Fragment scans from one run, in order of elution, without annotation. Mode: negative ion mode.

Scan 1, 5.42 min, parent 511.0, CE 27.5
**Big peaks [25-100%]** 255.3	283.1	478.7	479.6	284.4	308.4	309.3	227.1	467.4	325.4	462.3
**Mid-size peaks [5-25%]** 266.1	208.1	480.9	371.5	279.8	423.4	496.4

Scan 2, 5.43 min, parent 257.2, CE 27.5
**Big peaks [25-100%]** 257.3	238.3
**Mid-size peaks [5-25%]** 239.4

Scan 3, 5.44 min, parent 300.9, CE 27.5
**Big peaks [25-100%]** 257.3	283.2	301.1	285.3	254.1	273.2	282.3
**Mid-size peaks [5-25%]** 269.0	233.2	216.8	227.1	256.3	284.3	299.0	242.2	235.2	286.1	168.5

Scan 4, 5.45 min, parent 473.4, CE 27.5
**Big peaks [25-100%]** 473.3	457.3	205.2	458.3
**Mid-size peaks [5-25%]** 267.1	443.3	459.4	206.2	444.4
**Small peaks [0-5%]** 416.3	401.3	268.2	415.4	277.3	417.3	402.3	189.1	252.1

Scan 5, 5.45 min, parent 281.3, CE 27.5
**Big peaks [25-100%]** 281.3	263.3
**Mid-size peaks [5-25%]** 264.2
**Small peaks [0-5%]** 83.2	95.0	193.0	149.0	210.8	261.3	137.4	190.0	96.1

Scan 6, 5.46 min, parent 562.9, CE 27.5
**Big peaks [25-100%]** 297.3	325.3	428.5	429.3	430.3	533.6	431.6
**Mid-size peaks [5-25%]** 521.5	546.5	427.6	473.3	536.3	519.4	459.2	544.4	487.4	501.3	281.2

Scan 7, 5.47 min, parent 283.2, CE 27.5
**Big peaks [25-100%]** 264.2
**Small peaks [0-5%]** 150.3	97.9	139.2	123.2	198.4	111.0	244.3

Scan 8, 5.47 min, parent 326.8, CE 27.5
**Big peaks [25-100%]** 309.2
**Mid-size peaks [5-25%]** 325.3	184.0	183.0	281.3	311.3	307.3	295.1
**Small peaks [0-5%]** 185.0	283.2	197.4	291.4	312.3	198.3	297.0	282.4	280.3	268.4

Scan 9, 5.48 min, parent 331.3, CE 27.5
**Big peaks [25-100%]** 313.3	314.3
**Mid-size peaks [5-25%]** 287.3	331.3
**Small peaks [0-5%]** 233.2	288.4

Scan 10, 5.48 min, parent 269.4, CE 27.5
**Big peaks [25-100%]** 269.2	251.4
**Small peaks [0-5%]** 252.2

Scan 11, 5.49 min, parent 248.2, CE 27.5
**Big peaks [25-100%]** 230.1
**Mid-size peaks [5-25%]** 205.1	248.2	174.0	231.1
**Small peaks [0-5%]** 233.1	203.2

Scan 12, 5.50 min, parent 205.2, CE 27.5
**Big peaks [25-100%]** 205.1
**Small peaks [0-5%]** 189.1	190.1

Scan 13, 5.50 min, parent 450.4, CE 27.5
**Big peaks [25-100%]** 253.2
**Mid-size peaks [5-25%]** 254.2
**Small peaks [0-5%]** 196.1	214.1

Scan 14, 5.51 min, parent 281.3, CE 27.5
**Big peaks [25-100%]** 263.2
**Mid-size peaks [5-25%]** 281.3	264.2
**Small peaks [0-5%]** 82.9	81.1	254.0	97.1	248.2

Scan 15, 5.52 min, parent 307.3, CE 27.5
**Big peaks [25-100%]** 289.2
**Mid-size peaks [5-25%]** 290.3
**Small peaks [0-5%]** 271.3	287.4	279.3	261.1	169.1	106.9

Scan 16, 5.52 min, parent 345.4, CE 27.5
**Big peaks [25-100%]** 313.3
**Mid-size peaks [5-25%]** 314.3	327.2	331.3
**Small peaks [0-5%]** 332.3

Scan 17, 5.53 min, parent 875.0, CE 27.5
**Big peaks [25-100%]** 741.7	742.7	743.6
**Mid-size peaks [5-25%]** 813.6
**Small peaks [0-5%]** 713.7	814.6	812.7	753.5	571.5	595.4	500.2	802.3	799.2	726.7

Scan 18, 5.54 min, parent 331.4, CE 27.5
**Big peaks [25-100%]** 313.3
**Mid-size peaks [5-25%]** 314.3
**Small peaks [0-5%]** 331.3

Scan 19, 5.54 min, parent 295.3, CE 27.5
**Big peaks [25-100%]** 277.3	295.3
**Mid-size peaks [5-25%]** 237.2	188.9	278.4	282.3	293.2	267.3	169.0	225.1	292.4
**Small peaks [0-5%]** 196.8	251.2	263.0	141.0	281.4	209.0	223.0

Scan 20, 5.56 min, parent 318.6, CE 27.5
**Big peaks [25-100%]** 298.5	299.3	285.3
**Mid-size peaks [5-25%]** 297.5	273.1	286.7	303.3	302.1	259.1
**Small peaks [0-5%]** 217.0	274.1	318.3	225.4	304.4	164.0	227.1	255.2	279.1

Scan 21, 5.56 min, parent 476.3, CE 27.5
**Big peaks [25-100%]** 279.3
**Small peaks [0-5%]** 196.0

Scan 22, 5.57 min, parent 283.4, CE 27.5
**Big peaks [25-100%]** 283.3	265.4
**Mid-size peaks [5-25%]** 173.9	135.0	255.4
**Small peaks [0-5%]** 208.1	266.6	253.3	226.1	189.3	264.3	205.0	243.3	227.8	240.3	169.0	163.4

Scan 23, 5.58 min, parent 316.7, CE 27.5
**Big peaks [25-100%]** 297.4
**Mid-size peaks [5-25%]** 298.5
**Small peaks [0-5%]** 273.1	285.3

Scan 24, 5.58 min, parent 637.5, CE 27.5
**Big peaks [25-100%]** 317.5	318.5	505.3
**Mid-size peaks [5-25%]** 506.4	418.5	417.3	580.7
**Small peaks [0-5%]** 316.4	588.9	419.5	376.3	354.3	637.4	606.8	375.4	581.6	604.2	331.2

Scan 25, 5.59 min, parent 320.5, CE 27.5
**Big peaks [25-100%]** 299.5
**Mid-size peaks [5-25%]** 300.8	287.1	304.4
**Small peaks [0-5%]** 303.4	274.0	277.3	276.3	301.5	266.3	275.1	289.2

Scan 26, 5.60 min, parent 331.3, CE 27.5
**Big peaks [25-100%]** 313.3
**Mid-size peaks [5-25%]** 314.3
**Small peaks [0-5%]** 331.3

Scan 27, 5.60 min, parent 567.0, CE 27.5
**Big peaks [25-100%]** 548.9	535.6	549.7	365.5	339.2	525.1	313.0
**Mid-size peaks [5-25%]** 254.6	533.6	337.7	336.4	340.5	475.2	352.7	566.6	532.9	311.5	522.4

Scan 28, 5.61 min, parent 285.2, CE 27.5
**Big peaks [25-100%]** 266.3
**Mid-size peaks [5-25%]** 285.3	174.9
**Small peaks [0-5%]** 242.2

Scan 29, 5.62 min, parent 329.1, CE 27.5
**Big peaks [25-100%]** 283.2	311.2
**Mid-size peaks [5-25%]** 312.3	310.3	313.3	285.3
**Small peaks [0-5%]** 293.3	314.2	249.1	284.0	329.4

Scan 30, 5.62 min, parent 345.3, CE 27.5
**Big peaks [25-100%]** 313.3
**Mid-size peaks [5-25%]** 314.3
**Small peaks [0-5%]** 331.2	327.3

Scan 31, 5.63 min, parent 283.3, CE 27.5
**Big peaks [25-100%]** 283.2	265.4
**Mid-size peaks [5-25%]** 266.2	264.2
**Small peaks [0-5%]** 199.4	175.2	174.2	166.8	256.2	268.1	216.0

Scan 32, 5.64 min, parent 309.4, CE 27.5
**Big peaks [25-100%]** 291.2
**Mid-size peaks [5-25%]** 309.3	292.3	280.0	235.3	268.2	155.1	237.2
**Small peaks [0-5%]** 289.2	195.1	281.3	226.3	253.3	255.6	217.3	198.4	276.0	294.3

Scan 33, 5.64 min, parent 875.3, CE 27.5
**Big peaks [25-100%]** 741.7	742.7
**Mid-size peaks [5-25%]** 743.7	728.8
**Small peaks [0-5%]** 813.7	713.7	812.5	753.6	825.6	754.7	814.8	712.9	727.8

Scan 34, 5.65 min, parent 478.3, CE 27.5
**Big peaks [25-100%]** 281.2
**Small peaks [0-5%]** 282.3	214.2

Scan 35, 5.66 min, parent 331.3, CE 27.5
**Big peaks [25-100%]** 313.2	314.3
**Mid-size peaks [5-25%]** 331.3

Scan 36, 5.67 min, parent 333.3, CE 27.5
**Big peaks [25-100%]** 314.3
**Mid-size peaks [5-25%]** 315.3
**Small peaks [0-5%]** 316.4

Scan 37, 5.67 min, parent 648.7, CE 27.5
**Big peaks [25-100%]** 390.5	616.7	365.4	629.5	617.7	392.5	600.8	367.4	618.7	630.6	366.4	391.4
**Mid-size peaks [5-25%]** 406.4	393.5	601.6	600.2	368.4	347.4

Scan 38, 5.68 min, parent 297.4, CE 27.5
**Big peaks [25-100%]** 279.4	297.3	183.0	280.9	294.3
**Mid-size peaks [5-25%]** 184.1	282.2	253.0	269.3	278.5	254.2	265.9	267.2	224.8	171.0	268.1	233.7	252.2

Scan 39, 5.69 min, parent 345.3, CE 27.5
**Big peaks [25-100%]** 313.3
**Mid-size peaks [5-25%]** 314.3	331.3
**Small peaks [0-5%]** 327.3	332.3

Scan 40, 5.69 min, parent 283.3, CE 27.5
**Big peaks [25-100%]** 265.2	283.2
**Mid-size peaks [5-25%]** 266.3	238.4	253.1	174.1	187.1	225.5	264.1	163.2	254.2	255.3	239.9	263.2	183.0	226.5	267.2	240.9

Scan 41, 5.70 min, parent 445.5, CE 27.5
**Big peaks [25-100%]** 313.3	415.3
**Mid-size peaks [5-25%]** 314.3	427.4	416.4	191.0
**Small peaks [0-5%]** 428.4	295.2	331.3	192.0

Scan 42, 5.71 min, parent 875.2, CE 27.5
**Big peaks [25-100%]** 741.7	742.7
**Mid-size peaks [5-25%]** 743.6
**Small peaks [0-5%]** 728.6	753.5	813.8	812.3

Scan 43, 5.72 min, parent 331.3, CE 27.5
**Big peaks [25-100%]** 313.2
**Mid-size peaks [5-25%]** 314.3	331.2

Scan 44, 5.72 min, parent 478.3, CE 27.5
**Big peaks [25-100%]** 281.2
**Small peaks [0-5%]** 282.2	196.1	214.1

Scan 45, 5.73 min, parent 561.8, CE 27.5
**Big peaks [25-100%]** 428.4	427.4	429.4
**Mid-size peaks [5-25%]** 430.4	256.1	499.5	341.3
**Small peaks [0-5%]** 543.4	478.3	544.6	196.0	500.7	517.2	530.5	255.5	529.6	548.0

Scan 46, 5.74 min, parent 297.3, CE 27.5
**Big peaks [25-100%]** 279.4	297.3	183.0	281.0	253.2
**Mid-size peaks [5-25%]** 280.2	278.7	184.0	294.2	268.4	282.1	265.1	233.1	251.5	239.0	237.0	235.3	252.4

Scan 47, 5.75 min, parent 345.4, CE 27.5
**Big peaks [25-100%]** 313.2
**Mid-size peaks [5-25%]** 314.2
**Small peaks [0-5%]** 331.2	327.3	332.3

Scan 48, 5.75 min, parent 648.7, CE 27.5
**Big peaks [25-100%]** 390.4	616.7	365.4	617.7	600.6	392.5	367.5	618.7	366.4	391.5
**Mid-size peaks [5-25%]** 393.5	629.6	630.7	601.7	406.4	364.7	347.3	349.5

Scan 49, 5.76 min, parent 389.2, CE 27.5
**Big peaks [25-100%]** 297.2	315.1
**Small peaks [0-5%]** 271.3	147.0	243.3

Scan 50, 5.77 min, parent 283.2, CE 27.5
**Big peaks [25-100%]** 265.2	174.0	199.1
**Mid-size peaks [5-25%]** 187.0	135.1	266.2	189.2	83.0	263.1	108.9	255.2	159.0	173.1	163.1	155.0	161.2	175.1	214.2

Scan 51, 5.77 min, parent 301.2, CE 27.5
**Big peaks [25-100%]** 257.2
**Small peaks [0-5%]** 203.2	283.1	227.1	163.1

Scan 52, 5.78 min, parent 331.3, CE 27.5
**Big peaks [25-100%]** 313.4
**Mid-size peaks [5-25%]** 314.3
**Small peaks [0-5%]** 331.2

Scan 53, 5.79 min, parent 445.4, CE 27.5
**Big peaks [25-100%]** 313.2	415.4
**Mid-size peaks [5-25%]** 314.3	427.4	416.4	191.0	428.4
**Small peaks [0-5%]** 295.2	331.3	296.2	192.1

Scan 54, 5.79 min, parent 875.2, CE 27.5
**Big peaks [25-100%]** 741.7	742.7
**Mid-size peaks [5-25%]** 743.8
**Small peaks [0-5%]** 813.8

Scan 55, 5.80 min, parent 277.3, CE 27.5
**Big peaks [25-100%]** 233.1	259.2
**Small peaks [0-5%]** 179.2	257.1	205.0	260.2	275.3	261.1

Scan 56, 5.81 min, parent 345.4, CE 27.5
**Big peaks [25-100%]** 313.4
**Mid-size peaks [5-25%]** 314.3
**Small peaks [0-5%]** 331.4

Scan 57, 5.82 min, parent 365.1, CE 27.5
**Big peaks [25-100%]** 273.2	291.3
**Small peaks [0-5%]** 331.3

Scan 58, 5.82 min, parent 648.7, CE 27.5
**Big peaks [25-100%]** 390.4	616.7	365.4	600.6	617.7	392.5	629.6	406.4	391.4
**Mid-size peaks [5-25%]** 367.4	366.4	630.6	618.7	601.7	393.5	347.5	364.5	368.5

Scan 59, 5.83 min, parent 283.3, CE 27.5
**Big peaks [25-100%]** 283.3	265.2
**Mid-size peaks [5-25%]** 266.2	173.9	135.1	187.1	199.1	239.0	211.0
**Small peaks [0-5%]** 268.3	169.2	209.2	189.1	253.1	228.7	183.3	159.1	161.2

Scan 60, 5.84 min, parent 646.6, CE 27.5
**Big peaks [25-100%]** 627.6	628.6	392.5	616.7
**Mid-size peaks [5-25%]** 367.5	629.5	366.4	617.7	614.6	393.5	408.3	261.2	349.4	615.6	598.7
**Small peaks [0-5%]** 390.4	368.6	599.8

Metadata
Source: Rattus norvegicus
Acquired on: Thermo Q Exactive Orbitrap
Study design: Study of cerebral metabolite pools in rat brain after acute cocaine injection and after withdrawal following repeated cocaine, compared with controls.
Sample: material: brain tissue; method: negative mode, reversed phase C18-PFP; chromatography: Reversed phase; ACE Excel 2 C18-PFP (100 x 2.1mm, 2um)
Dataset: Cocaine administration and withdrawal
Repository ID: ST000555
